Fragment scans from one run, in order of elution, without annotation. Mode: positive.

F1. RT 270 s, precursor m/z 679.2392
#1 '105.0403','4'
#2 '205.9174','3'
#3 '284.1570','3'
#4 '329.3022','3'
#5 '337.1040','68'
#6 '338.1077','14'
#7 '365.1357','100'
#8 '366.1411','39'
#9 '372.9579','3'
#10 '396.1255','4'
#11 '480.1385','3'
#12 '537.5506','3'
#13 '600.9457','4'
#14 '626.9694','3'

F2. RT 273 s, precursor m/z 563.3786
#1 '151.1122','10'
#2 '216.0228','9'
#3 '255.9740','9'
#4 '285.0332','9'
#5 '300.8228','11'
#6 '305.9984','9'
#7 '467.0204','12'
#8 '467.9521','12'
#9 '473.5498','10'
#10 '522.7293','9'
#11 '527.0368','9'
#12 '547.3474','11'
#13 '561.3134','12'
#14 '563.3718','100'

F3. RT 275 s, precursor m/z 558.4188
#1 '117.0902','100'
#2 '142.9428','33'
#3 '175.1311','55'
#4 '227.9271','37'
#5 '233.1796','80'
#6 '262.8786','37'
#7 '337.1112','61'
#8 '366.9381','34'
#9 '431.8609','32'
#10 '451.0527','56'
#11 '498.9971','37'
#12 '515.4932','32'
#13 '518.6747','33'
#14 '542.4013','59'

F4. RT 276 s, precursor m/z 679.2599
#1 '148.0715','3'
#2 '245.0877','4'
#3 '291.1379','3'
#4 '305.9376','3'
#5 '337.1051','50'
#6 '338.1096','9'
#7 '365.1364','100'
#8 '366.1423','28'
#9 '367.1446','4'
#10 '368.1557','3'
#11 '519.5745','3'
#12 '528.8134','3'
#13 '598.8625','3'
#14 '673.3399','3'

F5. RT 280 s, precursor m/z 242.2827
#1 '85.1026','6'
#2 '105.0351','8'
#3 '138.9904','4'
#4 '147.9902','4'
#5 '182.2103','4'
#6 '195.0938','4'
#7 '198.0891','5'
#8 '213.9769','5'
#9 '215.0184','5'
#10 '219.9614','5'
#11 '231.0540','5'
#12 '233.0340','4'
#13 '237.0466','5'
#14 '242.2815','100'

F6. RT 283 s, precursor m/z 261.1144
#1 '172.9535','89'
#2 '188.9755','45'
#3 '192.0648','43'
#4 '213.9743','100'
#5 '220.9995','62'
#6 '233.0228','47'
#7 '239.9123','66'
#8 '242.1099','55'
#9 '259.1030','47'

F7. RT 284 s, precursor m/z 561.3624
#1 '105.0330','9'
#2 '117.0911','12'
#3 '337.1100','19'
#4 '339.0083','10'
#5 '386.1463','9'
#6 '407.0735','15'
#7 '457.0216','9'
#8 '465.0505','9'
#9 '467.0924','9'
#10 '496.9318','10'
#11 '513.0997','10'
#12 '520.6064','10'
#13 '525.1933','13'
#14 '561.3571','100'

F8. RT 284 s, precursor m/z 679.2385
#1 '136.9186','4'
#2 '195.0948','3'
#3 '257.8134','3'
#4 '308.9693','3'
#5 '337.1055','52'
#6 '338.1008','6'
#7 '364.2123','4'
#8 '365.1357','100'
#9 '366.1432','34'
#10 '367.1346','5'
#11 '388.8211','3'
#12 '421.9350','3'
#13 '424.9545','4'
#14 '473.9747','4'

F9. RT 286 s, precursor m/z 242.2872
#1 '98.9858','7'
#2 '100.9877','6'
#3 '113.0593','6'
#4 '141.1270','6'
#5 '142.9465','6'
#6 '194.9233','6'
#7 '195.9806','6'
#8 '210.0119','10'
#9 '214.8077','11'
#10 '218.9642','7'
#11 '229.9858','9'
#12 '230.0773','6'
#13 '242.2855','100'

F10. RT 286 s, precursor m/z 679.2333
#1 '306.0550','4'
#2 '337.0353','4'
#3 '337.1034','57'
#4 '338.1044','10'
#5 '365.0742','8'
#6 '365.1361','100'
#7 '366.1428','33'
#8 '367.1455','4'
#9 '375.2617','3'
#10 '399.0718','4'
#11 '414.2518','5'
#12 '548.5677','3'
#13 '577.1555','3'
#14 '583.0101','4'

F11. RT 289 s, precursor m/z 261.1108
#1 '105.0365','5'
#2 '141.0719','9'
#3 '144.9910','8'
#4 '157.0689','6'
#5 '170.0573','8'
#6 '183.1353','7'
#7 '215.9405','6'
#8 '221.0859','8'
#9 '238.9323','6'
#10 '261.1124','100'

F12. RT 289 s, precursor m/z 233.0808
#1 '105.0372','4'
#2 '106.0409','3'
#3 '127.0761','4'
#4 '149.9855','3'
#5 '174.0053','6'
#6 '177.1567','3'
#7 '177.1791','3'
#8 '189.9080','3'
#9 '191.1011','4'
#10 '197.0196','3'
#11 '209.0703','12'
#12 '215.0296','9'
#13 '233.0784','100'

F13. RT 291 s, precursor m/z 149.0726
#1 '105.0341','100'
#2 '108.9114','5'
#3 '137.5040','5'

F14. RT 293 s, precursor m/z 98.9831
#1 '86.8955','5'
#2 '86.9809','7'
#3 '87.0025','11'
#4 '88.0036','4'
#5 '96.0067','8'
#6 '98.9845','100'

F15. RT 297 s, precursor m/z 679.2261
#1 '137.0620','4'
#2 '154.9446','4'
#3 '221.0138','4'
#4 '235.1106','5'
#5 '243.0992','5'
#6 '290.8930','4'
#7 '304.1259','5'
#8 '337.1056','87'
#9 '338.1132','16'
#10 '365.1354','100'
#11 '366.1391','24'
#12 '367.1394','5'
#13 '475.0163','5'
#14 '618.0108','8'

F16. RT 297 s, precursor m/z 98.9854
#1 '80.9724','8'
#2 '87.0038','24'
#3 '96.0097','17'
#4 '98.9841','100'

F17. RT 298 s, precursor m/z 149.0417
#1 '90.9008','10'
#2 '104.9958','17'
#3 '105.0330','100'

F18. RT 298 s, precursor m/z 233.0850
#1 '105.0344','100'
#2 '125.9842','40'
#3 '148.0394','25'
#4 '179.0020','51'
#5 '180.0023','23'
#6 '186.8998','27'
#7 '190.9645','25'
#8 '192.8481','36'
#9 '197.0098','66'
#10 '198.0207','22'
#11 '205.9021','25'
#12 '215.0226','69'
#13 '216.0286','36'
#14 '218.0177','23'

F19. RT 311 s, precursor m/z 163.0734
#1 '84.9332','5'
#2 '95.0525','6'
#3 '105.0300','27'
#4 '106.9834','7'
#5 '114.9623','6'
#6 '124.0878','6'
#7 '134.0641','9'
#8 '154.9373','11'
#9 '163.0746','100'

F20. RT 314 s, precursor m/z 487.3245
#1 '144.0676','7'
#2 '149.0571','7'
#3 '173.0780','7'
#4 '213.1086','7'
#5 '253.8632','9'
#6 '279.9440','8'
#7 '281.9028','15'
#8 '292.8690','12'
#9 '390.8951','12'
#10 '443.0384','9'
#11 '445.2813','18'
#12 '449.5237','11'
#13 '485.1232','7'
#14 '487.3256','100'

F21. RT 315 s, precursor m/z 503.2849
#1 '149.0615','17'
#2 '181.9336','11'
#3 '272.9389','9'
#4 '375.0682','14'
#5 '399.2404','13'
#6 '403.0470','11'
#7 '407.0954','14'
#8 '431.6766','11'
#9 '457.3137','12'
#10 '466.8471','9'
#11 '477.0102','9'
#12 '482.0881','17'
#13 '486.8658','9'
#14 '503.2824','100'

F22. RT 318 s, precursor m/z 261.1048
#1 '100.0513','100'
#2 '111.0796','47'
#3 '154.9398','61'
#4 '174.0070','47'
#5 '187.0131','43'
#6 '195.9795','53'
#7 '220.9729','49'

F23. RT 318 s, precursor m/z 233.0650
#1 '105.0322','100'
#2 '154.9375','24'
#3 '170.9443','22'
#4 '181.0174','21'
#5 '190.9495','24'
#6 '197.0123','32'
#7 '210.9032','22'
#8 '211.9395','27'
#9 '212.0066','32'
#10 '214.9952','21'
#11 '215.0312','45'
#12 '217.0448','31'
#13 '222.0005','40'

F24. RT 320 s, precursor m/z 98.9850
#1 '80.9723','3'
#2 '87.0060','4'
#3 '90.9454','5'
#4 '98.9838','100'

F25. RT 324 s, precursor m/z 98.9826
#1 '80.9728','5'
#2 '96.0100','10'
#3 '97.0070','13'
#4 '98.9851','100'

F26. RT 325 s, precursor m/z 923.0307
#1 '245.9365','8'
#2 '247.9332','14'
#3 '250.9121','16'
#4 '321.9290','32'
#5 '433.9391','10'
#6 '453.9489','11'
#7 '545.9564','8'
#8 '565.9634','31'
#9 '657.9719','9'
#10 '675.9919','11'
#11 '677.9763','53'
#12 '678.9774','12'
#13 '789.9918','100'
#14 '790.9902','15'

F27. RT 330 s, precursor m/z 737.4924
#1 '133.0840','14'
#2 '208.0599','7'
#3 '252.9529','8'
#4 '275.8851','9'
#5 '324.9500','7'
#6 '336.8007','8'
#7 '354.8696','7'
#8 '358.8200','9'
#9 '421.9991','9'
#10 '464.2606','9'
#11 '484.0063','8'
#12 '511.0295','8'
#13 '531.7187','12'
#14 '737.4995','100'

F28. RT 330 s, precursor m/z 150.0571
#1 '91.0523','12'
#2 '95.0491','18'
#3 '105.0348','74'
#4 '113.9971','16'
#5 '150.0602','100'

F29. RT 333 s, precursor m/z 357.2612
#1 '136.9338','7'
#2 '149.0185','7'
#3 '163.0668','10'
#4 '195.0787','7'
#5 '205.0398','7'
#6 '207.1541','7'
#7 '252.9274','8'
#8 '264.9207','7'
#9 '271.8638','10'
#10 '292.1360','8'
#11 '293.9789','9'
#12 '339.2276','9'
#13 '355.2700','11'
#14 '357.2581','100'

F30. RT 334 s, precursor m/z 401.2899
#1 '149.0607','6'
#2 '163.0747','12'
#3 '164.9297','6'
#4 '219.0053','7'
#5 '262.0720','12'
#6 '310.9437','8'
#7 '346.0434','8'
#8 '353.0246','7'
#9 '354.9084','11'
#10 '357.9938','7'
#11 '378.0433','6'
#12 '395.3598','9'
#13 '399.3106','10'
#14 '401.2888','100'

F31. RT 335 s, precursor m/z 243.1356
#1 '85.0997','20'
#2 '99.1143','8'
#3 '105.0312','6'
#4 '113.1343','15'
#5 '114.1403','9'
#6 '163.0710','7'
#7 '190.9532','8'
#8 '209.9597','5'
#9 '227.0225','7'
#10 '232.9803','5'
#11 '238.9165','7'
#12 '240.9330','7'
#13 '241.1351','5'
#14 '243.1373','100'

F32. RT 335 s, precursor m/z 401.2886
#1 '105.0411','6'
#2 '215.0153','4'
#3 '221.9505','5'
#4 '227.9199','5'
#5 '285.0587','5'
#6 '296.2487','4'
#7 '296.3012','6'
#8 '308.8776','4'
#9 '313.8994','5'
#10 '327.1850','4'
#11 '376.0156','5'
#12 '399.2557','5'
#13 '399.3092','17'
#14 '401.2912','100'

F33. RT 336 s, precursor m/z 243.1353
#1 '85.1011','100'
#2 '143.9167','14'
#3 '153.1982','15'
#4 '154.9206','21'
#5 '154.9380','15'
#6 '197.0624','26'
#7 '213.0916','21'

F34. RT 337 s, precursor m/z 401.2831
#1 '74.9289','8'
#2 '178.9952','10'
#3 '215.0217','9'
#4 '219.9411','8'
#5 '228.9133','7'
#6 '278.9693','7'
#7 '284.2652','7'
#8 '306.0923','8'
#9 '325.2559','7'
#10 '348.1208','9'
#11 '362.8439','7'
#12 '399.0413','8'
#13 '399.2535','11'
#14 '401.2860','100'

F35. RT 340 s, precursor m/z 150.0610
#1 '105.0319','100'
#2 '150.0612','54'

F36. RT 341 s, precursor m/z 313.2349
#1 '105.0343','11'
#2 '117.9786','2'
#3 '119.0508','2'
#4 '123.1146','1'
#5 '149.0592','100'
#6 '164.9255','1'
#7 '190.9684','1'
#8 '197.0126','2'
#9 '225.0451','1'
#10 '231.1319','2'
#11 '282.8929','1'
#12 '287.0577','1'
#13 '311.2551','4'
#14 '313.2373','14'

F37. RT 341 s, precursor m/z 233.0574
#1 '105.0357','100'
#2 '163.0748','47'
#3 '167.9453','36'
#4 '170.9512','31'
#5 '201.1122','55'
#6 '209.0712','59'
#7 '215.0800','64'
#8 '215.1065','29'
#9 '215.1340','41'
#10 '216.1373','34'
#11 '218.0654','55'

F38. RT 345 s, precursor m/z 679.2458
#1 '196.8988','5'
#2 '268.8964','4'
#3 '323.0230','6'
#4 '337.1046','44'
#5 '338.1049','4'
#6 '338.1333','5'
#7 '365.0543','5'
#8 '365.1375','100'
#9 '366.0796','4'
#10 '366.1385','25'
#11 '366.3076','4'
#12 '367.1490','5'
#13 '504.7413','4'
#14 '606.9237','4'

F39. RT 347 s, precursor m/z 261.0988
#1 '102.9695','33'
#2 '118.9171','53'
#3 '149.0182','30'
#4 '163.0732','35'
#5 '190.9124','35'
#6 '192.9500','40'
#7 '197.0125','100'
#8 '218.0847','47'
#9 '224.9572','81'
#10 '236.9384','44'

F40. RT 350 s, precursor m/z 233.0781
#1 '87.0814','6'
#2 '105.0032','7'
#3 '105.0303','6'
#4 '106.0337','5'
#5 '147.9854','4'
#6 '169.9872','5'
#7 '185.0637','6'
#8 '185.9591','4'
#9 '209.0668','18'
#10 '211.9413','6'
#11 '218.0672','8'
#12 '233.0791','100'

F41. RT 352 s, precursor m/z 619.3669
#1 '145.0787','7'
#2 '226.9796','11'
#3 '246.9327','9'
#4 '267.9438','9'
#5 '270.0006','7'
#6 '425.2098','6'
#7 '479.0717','7'
#8 '514.8082','7'
#9 '515.3337','7'
#10 '522.1812','8'
#11 '572.9431','8'
#12 '585.9896','9'
#13 '611.2325','7'
#14 '619.3672','100'

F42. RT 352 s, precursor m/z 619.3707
#1 '142.9442','12'
#2 '157.0025','7'
#3 '190.9991','9'
#4 '219.7854','8'
#5 '239.1719','11'
#6 '251.1887','7'
#7 '327.0287','9'
#8 '331.9564','9'
#9 '523.3158','8'
#10 '573.3499','13'
#11 '585.0139','10'
#12 '599.9707','9'
#13 '609.0660','7'
#14 '619.3680','100'

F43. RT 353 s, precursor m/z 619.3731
#1 '168.0765','11'
#2 '212.1065','13'
#3 '232.9281','9'
#4 '243.9434','9'
#5 '295.0710','9'
#6 '305.2069','11'
#7 '337.1073','13'
#8 '364.7076','10'
#9 '407.0683','9'
#10 '456.0766','10'
#11 '475.9891','11'
#12 '496.7726','11'
#13 '573.3530','10'
#14 '619.3685','100'

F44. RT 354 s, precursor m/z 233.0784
#1 '105.0337','32'
#2 '150.9529','7'
#3 '160.9761','7'
#4 '209.0682','16'
#5 '210.9450','6'
#6 '211.0110','5'
#7 '211.9043','7'
#8 '211.9403','14'
#9 '215.0228','9'
#10 '218.0750','4'
#11 '231.1420','5'
#12 '233.0775','100'

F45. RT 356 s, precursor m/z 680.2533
#1 '123.0468','6'
#2 '337.1024','77'
#3 '338.1079','14'
#4 '340.1252','4'
#5 '341.1511','4'
#6 '365.1362','100'
#7 '366.0581','5'
#8 '366.1015','4'
#9 '366.1334','14'
#10 '367.1448','4'
#11 '455.9315','5'
#12 '468.9783','7'
#13 '483.0912','4'
#14 '496.9102','5'

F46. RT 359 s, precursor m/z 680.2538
#1 '87.0414','4'
#2 '136.8540','4'
#3 '230.9096','3'
#4 '266.0966','3'
#5 '337.1063','60'
#6 '338.1108','6'
#7 '339.1108','5'
#8 '348.9060','3'
#9 '364.9688','3'
#10 '365.0481','3'
#11 '365.1383','100'
#12 '366.1407','23'
#13 '465.5046','4'
#14 '521.7042','4'

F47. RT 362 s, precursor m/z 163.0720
#1 '105.0348','56'
#2 '106.0356','5'
#3 '116.9724','7'
#4 '118.9833','5'
#5 '119.0863','7'
#6 '131.0121','12'
#7 '163.0753','100'

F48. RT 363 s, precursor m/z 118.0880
#1 '76.9295','10'
#2 '92.0566','6'
#3 '118.0858','100'

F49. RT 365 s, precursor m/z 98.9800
#1 '87.0047','6'
#2 '96.0100','12'
#3 '97.0102','6'
#4 '98.9837','100'

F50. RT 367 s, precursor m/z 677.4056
#1 '149.0594','5'
#2 '255.9847','5'
#3 '337.0132','5'
#4 '337.1048','90'
#5 '338.1091','29'
#6 '347.0090','5'
#7 '365.0680','5'
#8 '365.1351','100'
#9 '366.1374','30'
#10 '426.9059','5'
#11 '481.9215','5'
#12 '518.9553','6'
#13 '631.4059','8'
#14 '677.4099','47'

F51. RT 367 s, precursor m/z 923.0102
#1 '185.9485','6'
#2 '247.9320','15'
#3 '319.9334','5'
#4 '321.9273','10'
#5 '433.9426','8'
#6 '453.9529','10'
#7 '545.9543','8'
#8 '565.9639','17'
#9 '677.9775','30'
#10 '678.9791','8'
#11 '789.9888','42'
#12 '790.9834','8'
#13 '808.0035','5'
#14 '923.0108','100'

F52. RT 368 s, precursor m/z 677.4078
#1 '147.0967','4'
#2 '236.1108','5'
#3 '262.9075','4'
#4 '334.9485','4'
#5 '337.1063','69'
#6 '338.1060','8'
#7 '342.8601','4'
#8 '365.1342','100'
#9 '366.1373','15'
#10 '367.1404','5'
#11 '409.1858','4'
#12 '451.0387','4'
#13 '462.5029','4'
#14 '677.4087','48'

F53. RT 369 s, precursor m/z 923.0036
#1 '247.9308','15'
#2 '250.9096','7'
#3 '256.9699','7'
#4 '320.9196','8'
#5 '321.9261','14'
#6 '453.9500','10'
#7 '563.9691','8'
#8 '565.9626','23'
#9 '657.9619','7'
#10 '677.9764','37'
#11 '678.9764','9'
#12 '789.9895','52'
#13 '790.9932','8'
#14 '923.0118','100'

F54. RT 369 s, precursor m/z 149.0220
#1 '105.0327','76'
#2 '106.0347','10'
#3 '107.0597','14'
#4 '128.0124','22'
#5 '149.0243','100'

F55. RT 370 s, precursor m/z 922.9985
#1 '247.9313','20'
#2 '250.9155','14'
#3 '319.9315','16'
#4 '321.9297','27'
#5 '433.9443','14'
#6 '453.9499','14'
#7 '543.9641','10'
#8 '545.9550','16'
#9 '565.9628','30'
#10 '675.9835','12'
#11 '677.9769','82'
#12 '678.9721','18'
#13 '789.9909','100'
#14 '791.0048','16'

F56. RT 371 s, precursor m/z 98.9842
#1 '87.0030','4'
#2 '97.0102','6'
#3 '98.9839','100'

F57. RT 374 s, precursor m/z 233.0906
#1 '105.0325','100'
#2 '152.9012','54'
#3 '160.0208','53'
#4 '186.1017','44'
#5 '188.1029','34'
#6 '208.8845','49'
#7 '215.0204','46'
#8 '227.9298','54'

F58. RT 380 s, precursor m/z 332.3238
#1 '86.0387','4'
#2 '91.0528','7'
#3 '137.1337','6'
#4 '145.0022','5'
#5 '149.0590','100'
#6 '150.0605','10'
#7 '154.9480','5'
#8 '172.0906','4'
#9 '239.1485','5'
#10 '240.2517','4'
#11 '241.2757','4'
#12 '268.8924','6'
#13 '282.0872','6'
#14 '288.8992','5'

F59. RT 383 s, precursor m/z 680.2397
#1 '328.9345','5'
#2 '332.0168','5'
#3 '337.0432','7'
#4 '337.1034','86'
#5 '338.1053','31'
#6 '342.9004','6'
#7 '365.1347','100'
#8 '366.1367','38'
#9 '367.1370','14'
#10 '394.8651','6'
#11 '476.8017','6'
#12 '494.9568','5'
#13 '677.4078','12'
#14 '678.2765','6'

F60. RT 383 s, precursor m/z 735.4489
#1 '142.9531','5'
#2 '176.9922','5'
#3 '197.0146','5'
#4 '318.8657','5'
#5 '337.1123','5'
#6 '338.1126','6'
#7 '366.1703','8'
#8 '429.2794','5'
#9 '442.9262','6'
#10 '452.0480','5'
#11 '509.0722','5'
#12 '631.3890','5'
#13 '689.4443','15'
#14 '735.4536','100'

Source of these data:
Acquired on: maXis
Run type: blank
Dataset: Danone fermentation study
Accession: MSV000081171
